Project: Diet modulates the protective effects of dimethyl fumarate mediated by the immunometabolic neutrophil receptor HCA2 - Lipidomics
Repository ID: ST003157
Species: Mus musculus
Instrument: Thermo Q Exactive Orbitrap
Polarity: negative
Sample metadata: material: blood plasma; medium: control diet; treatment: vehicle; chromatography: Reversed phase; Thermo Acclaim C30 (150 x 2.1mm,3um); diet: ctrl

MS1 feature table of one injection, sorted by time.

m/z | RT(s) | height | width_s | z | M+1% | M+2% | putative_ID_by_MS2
1704.132 | 534 | 1.1e6 | 14 | - | - | - |
1570.081 | 534 | 8.5e5 | 10 | - | - | - |
852.576 | 538 | 1.5e8 | 17 | 1 | 53 | 15 | C46H82NO8P [M+HCOO]-
792.556 | 538 | 1.2e7 | 17 | 1 | 51 | 13 |
1660.151 | 538 | 3.9e6 | 10 | 1 | 99 | - |
920.563 | 538 | 3.1e6 | 10 | 1 | 50 | - |
864.576 | 538 | 2.8e6 | 15 | 1 | 53 | - | C48H83NO10P-
866.590 | 538 | 1.7e6 | 14 | - | - | - |
1653.109 | 538 | 1.6e6 | 20 | - | - | - |
1679.119 | 538 | 1.2e6 | 24 | - | - | - |
2365.673 | 538 | 1.2e6 | 20 | 1 | 142 | - |
847.533 | 538 | 8.5e5 | 14 | 1 | 59 | - | PI 35:2, C44H81O13P [M-H]-
1611.134 | 542 | 1.2e7 | 22 | - | - | - |
1584.120 | 542 | 1.2e7 | 12 | 1 | 97 | - |
2341.671 | 542 | 3.4e6 | 12 | 1 | 115 | - |
849.611 | 542 | 9.8e5 | 18 | 1 | 40 | - |
802.561 | 545 | 8.1e8 | 14 | 1 | 48 | 13 |
1560.121 | 545 | 1.2e8 | 14 | 1 | 95 | 47 |
742.539 | 545 | 1.2e8 | 14 | 1 | 45 | 11 |
2317.672 | 545 | 2.2e7 | 14 | 1 | 143 | 108 |
816.575 | 545 | 8.5e6 | 14 | 1 | 48 | 13 | PC 34:2, C42H80NO8P [M+CH3COO]-
1628.106 | 545 | 4.9e6 | 17 | 1 | 97 | 55 |
743.487 | 545 | 1.8e6 | 14 | 1 | 51 | - | C40H72O10P-
749.581 | 545 | 1.6e6 | 14 | 1 | 56 | - | SM 34:0;O2, C39H81N2O6P [M+HCOO]-
2385.656 | 545 | 1.6e6 | 11 | 1 | 167 | - |
257.637 | 545 | 1.3e6 | 11 | - | - | - |
257.748 | 545 | 9.4e5 | 11 | - | - | - |
257.525 | 545 | 8.7e5 | 7 | 3 | 52 | - |
1576.144 | 545 | 8.7e5 | 11 | - | - | - |
1604.145 | 545 | 8.1e5 | 11 | 1 | 118 | - |
870.548 | 546 | 8.1e6 | 21 | 1 | 44 | 13 |
846.586 | 546 | 4.5e6 | 14 | 1 | 49 | 14 |
830.534 | 546 | 4.4e6 | 11 | 1 | 56 | 17 |
804.522 | 546 | 4.3e6 | 21 | 1 | 50 | - |
798.529 | 546 | 3.4e6 | 21 | 1 | 39 | - |
792.531 | 546 | 1.4e6 | 10 | 1 | 49 | 51 |
909.550 | 549 | 7.5e6 | 13 | 1 | 50 | 16 | PI 40:6, C49H83O13P [M-H]-
722.513 | 549 | 6.9e6 | 10 | 1 | 41 | 11 |
2343.685 | 549 | 5.1e6 | 21 | 1 | 139 | - |
859.534 | 549 | 1.2e6 | 14 | - | - | - | PI 36:3, C45H81O13P [M-H]-
834.565 | 549 | 1.2e6 | 18 | 1 | 48 | - |
738.509 | 553 | 4.8e7 | 13 | 1 | 43 | 11 | PE 36:4, C41H74NO8P [M-H]-
1586.134 | 553 | 2.2e7 | 18 | 1 | 99 | 46 |
767.559 | 553 | 9.1e6 | 10 | - | - | - |
1496.067 | 553 | 1.5e6 | 10 | 1 | 81 | - |
822.529 | 553 | 1.3e6 | 13 | 1 | 40 | - |
2411.671 | 553 | 8.9e5 | 25 | 1 | 152 | 101 |
828.576 | 555 | 1.5e8 | 20 | 1 | 50 | 14 |
768.556 | 555 | 1.8e7 | 16 | 1 | 47 | 12 | C43H80NO8P [M-H]-
1612.149 | 555 | 6.4e6 | 16 | 1 | 99 | 49 |
2370.705 | 555 | 3.1e6 | 16 | 1 | 67 | 39 |
1654.124 | 555 | 2.8e6 | 20 | 1 | 93 | 52 |
806.533 | 555 | 1.7e6 | 30 | 1 | 49 | - |
806.495 | 555 | 9.6e5 | 14 | 1 | 47 | - |
872.602 | 555 | 8.7e5 | 20 | 1 | 54 | - |
896.564 | 559 | 5.0e6 | 21 | 1 | 50 | 14 |
1680.139 | 559 | 1.5e6 | 14 | 1 | 91 | 45 |
1522.084 | 559 | 1.1e6 | 14 | 1 | 113 | 52 |
1722.111 | 559 | 8.8e5 | 17 | 1 | 96 | 57 |
876.577 | 559 | 8.7e5 | 21 | 1 | 48 | - |
764.524 | 563 | 1.5e7 | 14 | 1 | 49 | - |
864.576 | 563 | 5.3e6 | 14 | 1 | 81 | - |
835.534 | 563 | 2.8e6 | 17 | 1 | 56 | 16 | PI 34:1, C43H81O13P [M-H]-
964.551 | 563 | 1.4e6 | 14 | 1 | 55 | 19 |
938.536 | 563 | 1.2e6 | 17 | 1 | 50 | - |
832.511 | 563 | 1.1e6 | 14 | - | - | - |
761.583 | 563 | 1.1e6 | 18 | 1 | 48 | - |
1548.100 | 563 | 8.6e5 | 14 | 1 | 86 | - |
780.520 | 566 | 2.3e6 | 18 | 1 | 57 | - |
1623.146 | 566 | 8.3e5 | 21 | 1 | 107 | 59 |
714.509 | 570 | 1.2e7 | 18 | 1 | 43 | 11 | PE 34:2, C39H74NO8P [M-H]-
1550.208 | 570 | 4.2e6 | 10 | 1 | 95 | 44 |
1555.163 | 570 | 1.9e6 | 14 | - | - | - |
1618.195 | 570 | 1.2e6 | 10 | - | - | - |
736.577 | 570 | 1.2e6 | 14 | - | - | - |
1649.166 | 570 | 8.9e5 | 21 | 1 | 108 | 57 |
797.605 | 573 | 1.2e8 | 14 | 1 | 47 | 12 |
852.577 | 573 | 2.3e7 | 17 | 1 | 52 | - | PC 38:5, C46H82NO8P [M+HCOO]-
737.584 | 573 | 1.7e7 | 14 | 1 | 44 | 10 |
1638.154 | 573 | 1.1e7 | 17 | 1 | 96 | 55 |
796.599 | 573 | 7.3e6 | 14 | - | - | - |
836.581 | 573 | 3.8e6 | 17 | 1 | 48 | 18 |
1581.180 | 573 | 3.5e6 | 17 | 1 | 85 | 40 |
1706.144 | 573 | 1.5e6 | 21 | 1 | 105 | 59 |
2524.699 | 573 | 1.5e6 | 14 | 1 | 130 | 90 |
1643.110 | 573 | 1.4e6 | 17 | 1 | 99 | 66 |
2421.721 | 573 | 1.2e6 | 17 | 1 | 131 | 105 |
811.620 | 573 | 1.1e6 | 14 | 1 | 46 | - |
1605.181 | 573 | 1.1e6 | 14 | 1 | 96 | - |
2390.746 | 573 | 8.6e5 | 11 | 1 | 160 | 97 |
885.551 | 577 | 4.3e8 | 14 | 1 | 53 | 16 |
1772.104 | 577 | 1.5e7 | 14 | 1 | 114 | 63 |
1669.126 | 577 | 9.8e6 | 14 | 1 | 93 | 47 |
953.538 | 577 | 8.1e6 | 17 | 1 | 54 | 18 |
790.562 | 577 | 3.7e6 | 17 | 1 | 46 | 55 |
1794.086 | 577 | 2.2e6 | 17 | 1 | 112 | 67 |
1693.126 | 577 | 2.2e6 | 14 | 1 | 104 | - |
1737.113 | 577 | 1.3e6 | 17 | 1 | 112 | 59 |
2555.671 | 577 | 1.0e6 | 17 | 1 | 163 | - |
985.473 | 577 | 8.6e5 | 14 | - | - | - |
746.514 | 581 | 1.2e7 | 17 | 1 | 57 | - |
740.524 | 581 | 7.9e6 | 14 | 1 | 46 | - | PE 36:3, C41H76NO8P [M-H]-
862.597 | 581 | 2.2e6 | 17 | 1 | 65 | - | C48H84NO7P [M+HCOO]-
911.564 | 581 | 1.2e6 | 17 | 1 | 62 | - | PI 40:5, C49H85O13P [M-H]-
854.592 | 584 | 1.7e7 | 31 | 1 | 49 | 15 | PC 38:4, C46H84NO8P [M+HCOO]-
810.566 | 584 | 4.7e6 | 14 | 1 | 48 | - |
1021.524 | 584 | 1.4e6 | 17 | 1 | 59 | 18 |
794.570 | 584 | 1.3e6 | 31 | 1 | 47 | - |
772.530 | 587 | 3.5e6 | 13 | 1 | 50 | - |
922.580 | 587 | 1.1e6 | 36 | 1 | 49 | 16 |
861.551 | 590 | 4.9e7 | 16 | 1 | 50 | 16 |
840.577 | 590 | 1.5e7 | 16 | 1 | 50 | - | C46H83NO10P-
851.630 | 590 | 4.2e6 | 16 | 1 | 50 | 15 |
780.556 | 590 | 1.5e6 | 16 | 1 | 44 | - |
782.534 | 590 | 1.2e6 | 16 | 1 | 41 | 13 |
929.539 | 594 | 3.6e6 | 13 | 1 | 52 | 17 | C46H83NaO15P-
866.593 | 594 | 1.8e6 | 20 | 1 | 55 | 20 |
997.526 | 594 | 1.2e6 | 13 | 1 | 51 | - |
908.564 | 594 | 1.1e6 | 20 | 1 | 58 | - |
709.553 | 597 | 7.0e6 | 14 | 1 | 41 | 10 |
777.540 | 597 | 8.9e5 | 13 | - | - | - |
848.546 | 600 | 2.2e6 | 13 | 1 | 48 | - |
764.525 | 600 | 1.2e6 | 13 | 1 | 46 | - | PE 38:5, C43H76NO8P [M-H]-
786.567 | 604 | 2.3e6 | 16 | 1 | 50 | - |
816.578 | 607 | 3.3e7 | 17 | 1 | 49 | 13 | PC 35:2, C43H82NO8P [M+HCOO]-
812.583 | 607 | 1.7e7 | 17 | 1 | 51 | 14 |
756.556 | 607 | 3.9e6 | 17 | 1 | 43 | 10 | C42H80NO8P [M-H]-
884.565 | 607 | 3.0e6 | 17 | - | - | - | C45H84NNaO12P-
752.561 | 607 | 2.1e6 | 17 | 1 | 46 | 11 |
952.552 | 607 | 1.3e6 | 17 | 1 | 53 | - |
880.570 | 607 | 1.3e6 | 13 | 1 | 53 | 14 |
838.598 | 611 | 1.3e7 | 16 | 1 | 55 | 14 |
722.515 | 611 | 9.9e6 | 13 | 1 | 46 | 11 | C41H74NO7P [M-H]-
842.592 | 611 | 3.8e6 | 20 | 1 | 53 | - |
906.585 | 611 | 1.3e6 | 13 | 1 | 50 | - | C48H86NNaO11P-
778.579 | 611 | 1.2e6 | 9 | 1 | 51 | - |
790.503 | 611 | 1.1e6 | 13 | 1 | 48 | - | C42H74NNaO9P-
473.400 | 613 | 2.7e7 | 13 | 1 | 35 | 6 | C31H53O3-
519.406 | 613 | 2.4e6 | 13 | 1 | 36 | - |
752.525 | 613 | 9.6e5 | 10 | 1 | 43 | - | C42H76NO8P [M-H]-
748.530 | 617 | 4.3e6 | 31 | 1 | 46 | - | C43H76NO7P [M-H]-
1082.555 | 617 | 9.9e5 | 24 | 1 | 55 | - |
1650.176 | 617 | 9.2e5 | 14 | 1 | 105 | - |
878.593 | 620 | 1.7e8 | 19 | 1 | 55 | 17 | PC 40:6, C48H84NO8P [M+HCOO]-
946.580 | 620 | 9.5e6 | 15 | 1 | 54 | 19 |
1712.184 | 620 | 8.5e6 | 11 | 1 | 114 | 65 |
819.574 | 620 | 6.8e6 | 11 | 1 | 30 | - |
1780.170 | 620 | 3.0e6 | 15 | 1 | 105 | 68 |
904.607 | 620 | 2.8e6 | 15 | 1 | 55 | 23 |
1014.567 | 620 | 2.7e6 | 15 | 1 | 59 | 21 |
892.608 | 620 | 1.8e6 | 19 | 1 | 55 | 17 |
1849.161 | 620 | 1.3e6 | 15 | - | - | - |
922.619 | 620 | 9.1e5 | 19 | - | - | - |
868.565 | 620 | 8.4e5 | 15 | 1 | 49 | - |
1721.160 | 620 | 7.9e5 | 26 | - | - | - |
778.561 | 624 | 5.0e7 | 18 | 1 | 47 | 11 |
775.598 | 624 | 1.1e7 | 15 | 1 | 47 | 11 | SM 36:1;O2, C41H83N2O6P [M+HCOO]-
887.565 | 624 | 1.1e7 | 15 | 1 | 53 | 17 |
718.540 | 624 | 8.4e6 | 18 | 1 | 41 | 10 |
788.582 | 624 | 4.6e6 | 19 | 1 | 49 | 14 |
1612.150 | 624 | 4.2e6 | 15 | 1 | 94 | - |
715.576 | 624 | 2.9e6 | 15 | 1 | 48 | - |
582.511 | 624 | 1.8e6 | 15 | - | - | - |
846.548 | 624 | 1.6e6 | 18 | 1 | 51 | - |
1681.144 | 624 | 1.4e6 | 11 | 1 | 57 | - |
911.566 | 624 | 1.0e6 | 15 | 1 | 58 | - |
1609.191 | 624 | 9.7e5 | 15 | 1 | 89 | 54 |
773.535 | 624 | 9.4e5 | 15 | - | - | - |
1512.118 | 624 | 8.1e5 | 12 | - | - | - |
864.613 | 624 | 8.0e5 | 25 | 1 | 48 | - |
824.545 | 628 | 1.0e7 | 19 | 1 | 52 | - |
1638.167 | 628 | 4.5e6 | 19 | 1 | 105 | - |
1452.858 | 628 | 2.2e6 | 15 | 1 | 94 | 44 |
1706.156 | 628 | 1.5e6 | 15 | 1 | 100 | - |
1606.121 | 628 | 9.7e5 | 15 | 1 | 97 | - |
815.600 | 628 | 9.7e5 | 15 | - | - | - |
1538.136 | 632 | 3.4e6 | 15 | 1 | 89 | 48 |
698.514 | 632 | 2.7e6 | 15 | 1 | 41 | - | C39H74NO7P [M-H]-
1426.842 | 632 | 2.1e6 | 18 | 1 | 89 | 38 |
2298.708 | 632 | 9.9e5 | 11 | - | - | - |
804.577 | 635 | 3.3e8 | 17 | 1 | 47 | 13 |
744.556 | 635 | 4.9e7 | 17 | 1 | 44 | 11 |
1564.152 | 635 | 3.2e7 | 14 | 1 | 95 | 48 |
872.564 | 635 | 9.7e6 | 21 | 1 | 48 | 14 |
1632.138 | 635 | 6.0e6 | 14 | 1 | 93 | 49 |
2323.720 | 635 | 5.0e6 | 14 | 1 | 147 | 105 |
724.530 | 635 | 2.9e6 | 17 | 1 | 45 | 12 | C41H76NO7P [M-H]-
818.594 | 635 | 2.9e6 | 13 | 1 | 52 | - |
2391.707 | 635 | 1.8e6 | 14 | 1 | 152 | - |
848.603 | 635 | 1.7e6 | 17 | 1 | 52 | - |
1700.127 | 635 | 1.6e6 | 14 | 1 | 103 | 55 |
794.545 | 635 | 1.0e6 | 11 | 1 | 46 | 44 |
745.504 | 635 | 8.0e5 | 14 | 1 | 48 | - |
1590.167 | 639 | 4.1e6 | 17 | 1 | 106 | 45 |
899.566 | 639 | 2.2e6 | 13 | 1 | 61 | 17 | PI 39:4, C48H85O13P [M-H]-
940.552 | 639 | 1.6e6 | 21 | 1 | 48 | - |
2349.735 | 639 | 9.4e5 | 13 | 1 | 132 | - |
1478.873 | 643 | 5.6e6 | 17 | 1 | 87 | 38 |
827.629 | 643 | 2.0e6 | 14 | 1 | 48 | 14 | SM 40:3;O2, C45H87N2O6P [M+HCOO]-
898.580 | 643 | 1.8e6 | 14 | - | - | - |
